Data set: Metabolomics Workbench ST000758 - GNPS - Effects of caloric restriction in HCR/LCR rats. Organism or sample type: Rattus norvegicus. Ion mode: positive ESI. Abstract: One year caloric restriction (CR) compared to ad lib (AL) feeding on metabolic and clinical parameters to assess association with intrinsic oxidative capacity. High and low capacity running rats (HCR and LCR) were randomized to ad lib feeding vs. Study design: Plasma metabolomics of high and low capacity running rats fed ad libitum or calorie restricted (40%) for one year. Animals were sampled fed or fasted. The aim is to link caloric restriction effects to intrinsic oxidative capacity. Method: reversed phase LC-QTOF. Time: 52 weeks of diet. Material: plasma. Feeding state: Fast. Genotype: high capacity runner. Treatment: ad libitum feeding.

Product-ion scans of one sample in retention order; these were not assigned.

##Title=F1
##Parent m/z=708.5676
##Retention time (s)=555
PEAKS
135.116 ... 2
136.120 ... 1
147.116 ... 3
148.120 ... 1
149.131 ... 1
161.133 ... 3
162.136 ... 2
175.148 ... 2
176.152 ... 1
189.164 ... 1
203.180 ... 1
215.178 ... 1
233.226 ... 1
234.230 ... 1
243.209 ... 2
244.213 ... 2
245.219 ... 1
247.240 ... 1
248.245 ... 1
257.226 ... 1
258.231 ... 1
259.240 ... 2
260.244 ... 1
287.271 ... 1
288.276 ... 1
303.231 ... 4
304.236 ... 6
305.237 ... 2
367.333 ... 2
368.339 ... 4
369.350 ... 51
370.355 ... 100
371.358 ... 64
672.568 ... 1
673.578 ... 36
690.602 ... 3

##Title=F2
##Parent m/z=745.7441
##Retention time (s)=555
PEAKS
59.062 ... 1
88.078 ... 2
88.113 ... 70
247.236 ... 1
369.352 ... 4
370.357 ... 2
383.367 ... 1
384.369 ... 2
685.570 ... 1
687.571 ... 3
710.583 ... 1
745.737 ... 100

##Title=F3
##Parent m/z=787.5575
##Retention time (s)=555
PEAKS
102.129 ... 2
149.128 ... 2
184.072 ... 36
185.077 ... 5
341.177 ... 15
341.201 ... 1
359.187 ... 50
363.659 ... 2
369.342 ... 3
369.352 ... 10
377.203 ... 4
490.397 ... 2
601.507 ... 6
602.520 ... 12
770.614 ... 6
787.554 ... 100

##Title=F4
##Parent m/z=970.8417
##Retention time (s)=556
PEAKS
102.128 ... 10
369.356 ... 2
575.494 ... 1
577.518 ... 3
591.543 ... 1
599.468 ... 1
601.508 ... 2
602.508 ... 1
603.527 ... 2
605.543 ... 1
617.547 ... 2
617.566 ... 1
627.515 ... 1
629.480 ... 1
639.305 ... 1
665.537 ... 1
671.501 ... 4
672.581 ... 1
676.646 ... 1
697.475 ... 1
845.525 ... 1
863.531 ... 1
905.636 ... 1
910.723 ... 1
917.715 ... 1
921.734 ... 2
935.658 ... 1
935.703 ... 1
935.759 ... 2
935.791 ... 2
952.780 ... 1
953.696 ... 2
953.738 ... 3
953.798 ... 3
967.614 ... 1
970.830 ... 100

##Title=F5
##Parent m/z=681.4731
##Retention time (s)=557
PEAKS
369.352 ... 8
370.354 ... 9
383.330 ... 69
384.333 ... 100
608.397 ... 3
664.457 ... 11
664.574 ... 17
679.427 ... 3

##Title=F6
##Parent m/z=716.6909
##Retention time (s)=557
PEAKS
59.063 ... 26
88.114 ... 1
147.117 ... 1
161.132 ... 2
165.164 ... 1
189.162 ... 1
215.176 ... 1
219.201 ... 1
229.195 ... 1
233.236 ... 1
257.222 ... 1
259.228 ... 1
259.245 ... 1
287.277 ... 1
297.259 ... 1
319.225 ... 4
331.210 ... 1
367.314 ... 1
367.330 ... 1
369.350 ... 13
370.369 ... 1
370.882 ... 1
371.368 ... 1
381.352 ... 5
383.368 ... 6
397.381 ... 2
398.384 ... 1
699.575 ... 10
716.690 ... 100

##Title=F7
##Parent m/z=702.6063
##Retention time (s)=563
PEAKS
123.117 ... 3
135.115 ... 4
147.118 ... 4
165.168 ... 2
175.146 ... 4
201.169 ... 2
203.178 ... 2
215.180 ... 3
243.210 ... 2
257.230 ... 3
261.260 ... 2
273.261 ... 2
285.263 ... 2
301.287 ... 3
303.238 ... 3
313.284 ... 2
315.189 ... 3
317.219 ... 3
319.224 ... 6
333.200 ... 5
334.206 ... 3
334.253 ... 3
355.070 ... 3
366.326 ... 2
367.340 ... 2
369.347 ... 28
370.352 ... 10
371.099 ... 4
383.367 ... 100
384.364 ... 2
385.339 ... 2
684.559 ... 4
685.551 ... 4
685.581 ... 34
687.563 ... 16
700.292 ... 4

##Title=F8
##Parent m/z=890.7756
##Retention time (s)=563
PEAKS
243.212 ... 2
261.222 ... 8
277.217 ... 1
278.222 ... 1
313.275 ... 1
317.247 ... 2
339.291 ... 1
573.487 ... 17
575.503 ... 3
576.506 ... 1
577.518 ... 29
578.520 ... 3
579.524 ... 4
589.479 ... 2
590.485 ... 5
591.488 ... 7
592.499 ... 1
593.507 ... 2
599.503 ... 28
615.498 ... 2
616.500 ... 7
617.506 ... 10
837.729 ... 10
855.742 ... 100
872.767 ... 2
873.745 ... 33
890.774 ... 53

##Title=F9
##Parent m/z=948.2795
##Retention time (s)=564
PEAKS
59.064 ... 3
59.072 ... 1
88.110 ... 1
102.128 ... 1
102.136 ... 1
261.230 ... 1
293.214 ... 1
339.277 ... 2
369.345 ... 3
369.371 ... 1
370.355 ... 1
371.253 ... 1
577.520 ... 1
599.501 ... 6
603.545 ... 11
615.492 ... 1
616.501 ... 2
625.517 ... 2
629.495 ... 1
660.553 ... 2
665.498 ... 2
710.552 ... 3
863.769 ... 2
869.687 ... 1
881.740 ... 1
881.772 ... 4
888.599 ... 1
898.755 ... 2
912.780 ... 1
931.838 ... 1
948.285 ... 100

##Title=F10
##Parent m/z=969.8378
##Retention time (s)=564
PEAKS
184.073 ... 14
605.540 ... 1
626.487 ... 1
633.650 ... 1
650.522 ... 1
651.528 ... 1
685.562 ... 3
906.770 ... 1
934.790 ... 5
934.841 ... 1
951.855 ... 1
952.742 ... 1
969.833 ... 100

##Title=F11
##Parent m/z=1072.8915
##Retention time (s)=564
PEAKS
149.021 ... 1
161.136 ... 2
175.151 ... 3
184.075 ... 3
243.209 ... 2
257.219 ... 1
261.143 ... 2
277.214 ... 3
278.221 ... 4
279.230 ... 5
295.227 ... 24
296.232 ... 19
297.229 ... 2
367.338 ... 36
369.352 ... 100
370.356 ... 41
371.108 ... 2
371.356 ... 13
375.840 ... 1
385.352 ... 3
391.284 ... 15
414.256 ... 1
577.502 ... 1
647.575 ... 41
663.570 ... 21
664.576 ... 54
665.576 ... 57
668.158 ... 1
680.596 ... 3
681.602 ... 6
682.611 ... 30
682.657 ... 2
971.858 ... 2
1012.742 ... 1
1037.827 ... 2
1072.880 ... 76

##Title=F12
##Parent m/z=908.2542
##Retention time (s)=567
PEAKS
221.081 ... 2
264.268 ... 1
281.050 ... 2
295.108 ... 1
299.064 ... 1
341.018 ... 2
342.023 ... 1
355.069 ... 5
356.069 ... 3
357.066 ... 4
359.031 ... 1
369.353 ... 3
429.087 ... 5
430.088 ... 4
431.082 ... 6
505.109 ... 1
578.510 ... 1
579.533 ... 2
580.541 ... 1
587.592 ... 1
605.552 ... 1
616.499 ... 1
625.512 ... 1
626.515 ... 1
633.516 ... 1
634.511 ... 1
650.534 ... 1
653.131 ... 2
872.724 ... 2
872.764 ... 4
873.735 ... 1
889.799 ... 1
889.829 ... 1
890.760 ... 2
891.232 ... 1
908.255 ... 100

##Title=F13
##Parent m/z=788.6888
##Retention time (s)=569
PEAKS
88.113 ... 1
102.129 ... 21
184.073 ... 4
369.348 ... 1
489.396 ... 2
491.416 ... 2
515.405 ... 4
575.500 ... 4
575.523 ... 1
601.516 ... 1
603.530 ... 3
770.780 ... 1
771.640 ... 1
771.683 ... 1
788.681 ... 100

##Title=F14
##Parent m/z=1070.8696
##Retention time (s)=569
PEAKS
277.216 ... 7
295.227 ... 43
369.352 ... 59
663.570 ... 100
680.595 ... 14
1070.871 ... 23

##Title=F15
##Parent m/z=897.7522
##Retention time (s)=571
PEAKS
179.142 ... 1
277.216 ... 5
339.285 ... 1
351.254 ... 1
369.352 ... 1
575.499 ... 1
577.506 ... 1
589.486 ... 2
591.492 ... 1
601.508 ... 1
603.533 ... 12
613.474 ... 2
613.497 ... 2
615.440 ... 1
615.496 ... 30
617.509 ... 2
641.505 ... 1
641.533 ... 1
739.606 ... 1
773.621 ... 1
787.651 ... 1
810.594 ... 1
880.718 ... 1
897.747 ... 100

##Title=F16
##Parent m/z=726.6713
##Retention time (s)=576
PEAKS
59.062 ... 1
88.113 ... 25
135.116 ... 1
161.132 ... 1
175.149 ... 1
293.214 ... 1
294.217 ... 1
302.285 ... 1
311.224 ... 1
312.225 ... 1
313.224 ... 1
369.351 ... 2
370.352 ... 1
371.355 ... 1
383.332 ... 1
383.367 ... 3
384.336 ... 1
397.381 ... 8
398.385 ... 12
399.388 ... 8
453.394 ... 2
467.410 ... 2
481.423 ... 4
495.439 ... 2
509.452 ... 2
523.469 ... 1
537.484 ... 1
685.560 ... 1
691.607 ... 1
691.634 ... 1
709.590 ... 1
709.609 ... 1
724.331 ... 1
726.661 ... 100

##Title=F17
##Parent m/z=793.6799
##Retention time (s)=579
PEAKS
59.064 ... 5
88.113 ... 2
102.130 ... 3
116.146 ... 1
129.107 ... 1
184.072 ... 1
369.352 ... 5
370.351 ... 2
496.381 ... 2
575.512 ... 1
576.493 ... 2
604.542 ... 2
711.577 ... 1
776.791 ... 2
793.685 ... 100

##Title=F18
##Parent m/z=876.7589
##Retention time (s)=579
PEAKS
184.072 ... 1
277.212 ... 2
367.333 ... 3
369.353 ... 17
491.363 ... 2
493.383 ... 1
493.408 ... 1
559.516 ... 4
563.503 ... 11
563.541 ... 3
565.519 ... 5
575.460 ... 2
577.453 ... 2
577.492 ... 8
577.522 ... 1
585.516 ... 2
589.474 ... 2
589.493 ... 3
591.481 ... 3
591.496 ... 2
599.500 ... 2
601.515 ... 2
603.498 ... 7
617.513 ... 11
759.753 ... 1
789.618 ... 2
816.528 ... 5
816.679 ... 1
823.751 ... 3
827.702 ... 2
841.689 ... 1
841.771 ... 13
859.730 ... 12
873.858 ... 1
873.940 ... 1
876.750 ... 100

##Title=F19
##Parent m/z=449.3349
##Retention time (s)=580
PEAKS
59.063 ... 80
220.978 ... 2
449.334 ... 100

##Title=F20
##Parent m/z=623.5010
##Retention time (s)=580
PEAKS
123.118 ... 4
139.124 ... 2
199.075 ... 31
199.089 ... 8
239.236 ... 12
241.086 ... 100
255.138 ... 34
285.213 ... 3
297.147 ... 66
311.200 ... 10
353.202 ... 31
353.222 ... 7
367.333 ... 26
383.364 ... 8
385.351 ... 19
511.375 ... 13
567.443 ... 50
606.601 ... 14
606.617 ... 14
606.649 ... 19
623.503 ... 72

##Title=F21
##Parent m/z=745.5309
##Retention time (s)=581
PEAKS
59.063 ... 7
88.116 ... 1
341.207 ... 15
369.344 ... 3
369.354 ... 3
370.346 ... 1
370.360 ... 1
371.362 ... 3
377.264 ... 3
685.552 ... 2
686.530 ... 1
687.555 ... 1
709.553 ... 76
709.611 ... 1
713.578 ... 2
727.601 ... 1
728.467 ... 1
745.527 ... 100

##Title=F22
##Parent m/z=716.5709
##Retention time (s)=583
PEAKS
135.117 ... 2
147.117 ... 2
149.132 ... 1
161.133 ... 2
175.150 ... 1
189.163 ... 1
203.180 ... 1
219.213 ... 1
233.224 ... 1
243.211 ... 2
257.223 ... 1
259.241 ... 1
273.258 ... 2
287.268 ... 1
295.226 ... 1
319.228 ... 3
320.231 ... 3
369.351 ... 100
397.382 ... 8
398.385 ... 11
670.556 ... 4
675.571 ... 3
716.578 ... 76

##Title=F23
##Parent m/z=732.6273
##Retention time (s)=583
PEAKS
135.117 ... 1
147.116 ... 2
161.132 ... 2
175.147 ... 1
184.073 ... 1
189.164 ... 1
203.180 ... 1
215.178 ... 1
229.195 ... 1
243.210 ... 2
257.227 ... 2
261.261 ... 1
287.271 ... 1
299.279 ... 1
301.215 ... 5
315.301 ... 1
319.226 ... 37
369.351 ... 7
370.354 ... 3
371.357 ... 1
397.382 ... 100
714.709 ... 1
715.597 ... 63
732.618 ... 18

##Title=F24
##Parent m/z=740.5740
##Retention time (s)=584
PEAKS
88.115 ... 2
102.128 ... 2
135.116 ... 1
147.117 ... 2
161.134 ... 2
175.148 ... 1
203.183 ... 1
215.183 ... 1
217.192 ... 1
243.210 ... 2
247.238 ... 1
257.228 ... 1
287.277 ... 2
295.228 ... 2
301.212 ... 2
319.228 ... 1
350.344 ... 2
355.203 ... 1
367.334 ... 1
369.351 ... 100
370.355 ... 4
397.382 ... 5
439.347 ... 1
467.408 ... 5
481.424 ... 5
495.441 ... 9
509.454 ... 3
523.466 ... 3
551.494 ... 1
663.566 ... 4
669.543 ... 3
694.562 ... 20
705.621 ... 2
723.551 ... 2
723.652 ... 1
740.567 ... 72

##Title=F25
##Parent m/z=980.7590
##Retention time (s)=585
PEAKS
291.231 ... 7
347.256 ... 2
655.489 ... 11
945.785 ... 1
963.724 ... 100
980.757 ... 49

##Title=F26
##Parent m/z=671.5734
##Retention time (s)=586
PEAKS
81.072 ... 1
109.100 ... 2
123.117 ... 1
135.117 ... 3
147.117 ... 3
149.128 ... 1
151.147 ... 1
161.131 ... 3
165.162 ... 2
175.150 ... 2
179.179 ... 1
203.179 ... 2
215.173 ... 1
233.229 ... 2
243.218 ... 2
257.224 ... 1
257.240 ... 1
287.253 ... 1
299.274 ... 1
303.240 ... 9
367.338 ... 18
367.379 ... 1
369.351 ... 70
370.353 ... 4
383.338 ... 3
384.329 ... 2
397.331 ... 2
398.349 ... 2
654.420 ... 3
654.585 ... 3
671.571 ... 100

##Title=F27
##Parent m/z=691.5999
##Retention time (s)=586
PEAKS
135.117 ... 2
147.117 ... 3
149.132 ... 1
161.132 ... 3
175.148 ... 2
179.142 ... 2
189.163 ... 1
203.178 ... 2
215.179 ... 1
217.193 ... 1
243.207 ... 3
257.228 ... 2
261.257 ... 1
277.217 ... 13
285.254 ... 1
287.274 ... 1
295.226 ... 31
299.275 ... 1
315.308 ... 1
369.349 ... 2
397.382 ... 100
691.596 ... 55

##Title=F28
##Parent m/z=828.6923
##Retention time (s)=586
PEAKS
88.110 ... 1
121.099 ... 1
140.079 ... 1
173.129 ... 1
184.074 ... 4
369.339 ... 3
369.360 ... 6
509.442 ... 2
509.469 ... 3
529.414 ... 3
529.434 ... 3
531.433 ... 3
548.544 ... 1
548.559 ... 2
549.477 ... 1
555.448 ... 3
561.464 ... 4
569.443 ... 3
575.490 ... 1
575.511 ... 3
577.525 ... 8
599.510 ... 5
603.535 ... 3
603.636 ... 2
766.568 ... 7
768.513 ... 1
768.554 ... 1
768.582 ... 2
768.606 ... 2
784.506 ... 2
810.593 ... 3
810.626 ... 1
810.724 ... 2
810.778 ... 2
811.681 ... 11
828.701 ... 100

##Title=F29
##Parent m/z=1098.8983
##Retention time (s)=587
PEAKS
184.075 ... 1
261.254 ... 1
277.217 ... 4
295.227 ... 21
303.230 ... 2
304.240 ... 1
321.238 ... 1
322.246 ... 2
367.334 ... 3
369.350 ... 18
370.353 ... 16
371.358 ... 6
386.352 ... 1
391.290 ... 2
397.382 ... 29
671.561 ... 1
672.593 ... 1
690.592 ... 2
691.601 ... 60
706.604 ... 3
706.625 ... 2
706.647 ... 1
707.614 ... 13
708.416 ... 1
708.576 ... 1
708.620 ... 22
915.828 ... 1
1039.821 ... 2
1049.834 ... 1
1063.738 ... 2
1063.887 ... 1
1063.911 ... 1
1081.889 ... 3
1081.989 ... 1
1098.893 ... 100

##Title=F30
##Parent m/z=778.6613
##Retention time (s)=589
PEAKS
88.113 ... 42
89.117 ... 3
193.014 ... 2
209.009 ... 3
221.048 ... 9
237.043 ... 7
239.056 ... 2
253.036 ... 3
369.353 ... 5
370.357 ... 2
371.325 ... 2
473.332 ... 15
477.396 ... 2
479.312 ... 3
479.410 ... 6
489.312 ... 3
491.340 ... 17
505.428 ... 6
507.326 ... 2
507.342 ... 2
507.446 ... 4
519.433 ... 3
521.449 ... 3
533.456 ... 3
535.463 ... 2
549.484 ... 2
577.514 ... 5
605.566 ... 2
713.567 ... 3
725.498 ... 2
725.611 ... 8
731.576 ... 4
743.614 ... 100
761.629 ... 19
761.682 ... 2
776.209 ... 4

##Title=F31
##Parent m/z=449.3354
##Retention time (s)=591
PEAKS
59.063 ... 75
59.085 ... 1
449.338 ... 100

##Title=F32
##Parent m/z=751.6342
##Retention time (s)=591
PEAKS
59.063 ... 12
88.114 ... 100
89.117 ... 12
369.353 ... 6
383.167 ... 6
383.329 ... 4
398.389 ... 9
661.574 ... 6
691.590 ... 4
691.605 ... 4

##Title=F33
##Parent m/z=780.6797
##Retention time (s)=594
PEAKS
88.113 ... 18
116.142 ... 3
135.119 ... 4
149.131 ... 3
161.127 ... 3
217.194 ... 3
221.046 ... 2
239.045 ... 5
243.214 ... 2
259.249 ... 2
287.272 ... 2
369.349 ... 61
370.357 ... 2
480.293 ... 2
481.302 ... 2
481.423 ... 5
491.326 ... 5
491.348 ... 2
492.317 ... 3
493.350 ... 3
507.433 ... 9
509.461 ... 7
509.491 ... 3
521.451 ... 17
523.468 ... 4
535.471 ... 11
537.480 ... 8
549.485 ... 11
563.495 ... 7
715.567 ... 4
721.484 ... 6
733.592 ... 3
745.631 ... 100
762.651 ... 3
763.563 ... 6
763.657 ... 53

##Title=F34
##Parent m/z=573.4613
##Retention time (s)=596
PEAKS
59.063 ... 62
88.113 ... 24
182.189 ... 19
453.170 ... 12
556.238 ... 7
573.456 ... 100

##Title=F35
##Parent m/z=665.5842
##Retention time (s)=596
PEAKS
135.114 ... 2
147.118 ... 3
149.134 ... 2
159.115 ... 2
161.135 ... 3
167.108 ... 2
189.159 ... 2
201.168 ... 2
203.181 ... 1
205.199 ... 2
233.226 ... 3
243.209 ... 2
259.242 ... 1
277.212 ... 3
277.227 ... 2
279.229 ... 6
295.222 ... 3
296.229 ... 2
297.243 ... 13
365.322 ... 3
367.328 ... 6
369.351 ... 100
370.355 ... 6
371.357 ... 4
383.326 ... 7
385.334 ... 2
385.351 ... 4
483.381 ... 3
630.530 ... 3
630.680 ... 4
647.569 ... 4
648.550 ... 4
648.653 ... 2
648.664 ... 4
648.717 ... 5
665.579 ... 45

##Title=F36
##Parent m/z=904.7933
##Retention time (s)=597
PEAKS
88.112 ... 1
102.131 ... 2
243.221 ... 1
261.220 ... 2
317.251 ... 2
367.335 ... 2
369.341 ... 2
369.360 ... 2
573.488 ... 9
575.505 ... 4
577.520 ... 13
585.524 ... 4
587.527 ... 2
589.496 ... 2
589.524 ... 2
591.532 ... 7
591.562 ... 13
597.470 ... 2
597.490 ... 4
599.496 ... 10
601.517 ... 2
603.534 ... 5
605.475 ... 3
605.510 ... 3
617.514 ... 9
631.498 ... 4
631.531 ... 5
837.715 ... 3
844.579 ... 2
855.732 ... 33
869.789 ... 7
869.829 ... 12
872.765 ... 2
887.770 ... 9
887.802 ... 2
904.792 ... 100

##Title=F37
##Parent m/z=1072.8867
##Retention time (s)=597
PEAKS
149.021 ... 1
149.136 ... 1
159.114 ... 1
243.213 ... 1
247.243 ... 1
279.191 ... 1
279.233 ... 2
295.225 ... 1
297.241 ... 5
367.333 ... 9
369.351 ... 49
370.351 ... 2
385.344 ... 4
391.288 ... 3
429.367 ... 1
599.484 ... 1
647.574 ... 2
665.467 ... 1
665.585 ... 6
682.611 ... 62
704.510 ... 1
882.756 ... 2
900.727 ... 1
903.728 ... 1
928.746 ... 1
953.574 ... 1
995.659 ... 1
1013.689 ... 2
1037.804 ... 2
1037.868 ... 3
1055.728 ... 1
1055.750 ... 1
1055.792 ... 1
1055.818 ... 1
1072.872 ... 100

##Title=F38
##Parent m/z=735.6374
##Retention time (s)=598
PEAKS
59.062 ... 1
59.069 ... 1
81.071 ... 1
108.090 ... 1
123.115 ... 1
184.072 ... 7
189.164 ... 2
215.182 ... 1
292.298 ... 3
293.296 ... 1
314.298 ... 1
317.212 ... 1
321.241 ... 2
327.084 ... 3
328.076 ... 4
357.987 ... 3
369.360 ... 5
370.338 ... 1
370.358 ... 9
395.361 ... 5
395.381 ... 4
396.367 ... 12
397.387 ... 8
398.388 ... 14
413.379 ... 5
414.380 ... 4
700.603 ... 3
700.626 ... 5
717.721 ... 20
717.754 ... 3
718.599 ... 6
718.633 ... 4
718.739 ... 7
735.637 ... 100

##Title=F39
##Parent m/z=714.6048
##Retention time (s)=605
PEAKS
109.103 ... 2
135.115 ... 2
147.118 ... 3
157.120 ... 1
161.132 ... 7
175.145 ... 3
201.172 ... 1
219.215 ... 1
229.192 ... 2
233.225 ... 5
243.203 ... 4
255.210 ... 1
257.227 ... 3
261.256 ... 2
273.253 ... 1
313.284 ... 2
315.298 ... 2
324.322 ... 5
324.347 ... 2
367.335 ... 11
369.353 ... 100
370.361 ... 4
385.347 ... 4
396.391 ... 2
673.625 ... 4
679.631 ... 2
679.668 ... 4
697.559 ... 4
714.598 ... 98

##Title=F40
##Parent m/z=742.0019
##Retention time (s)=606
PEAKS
273.261 ... 1
350.340 ... 2
351.352 ... 1
370.356 ... 5
468.414 ... 1
495.448 ... 1
496.442 ... 6
576.850 ... 4
577.850 ... 29
659.923 ... 18
659.950 ... 1
706.654 ... 7
706.684 ... 3
742.008 ... 100
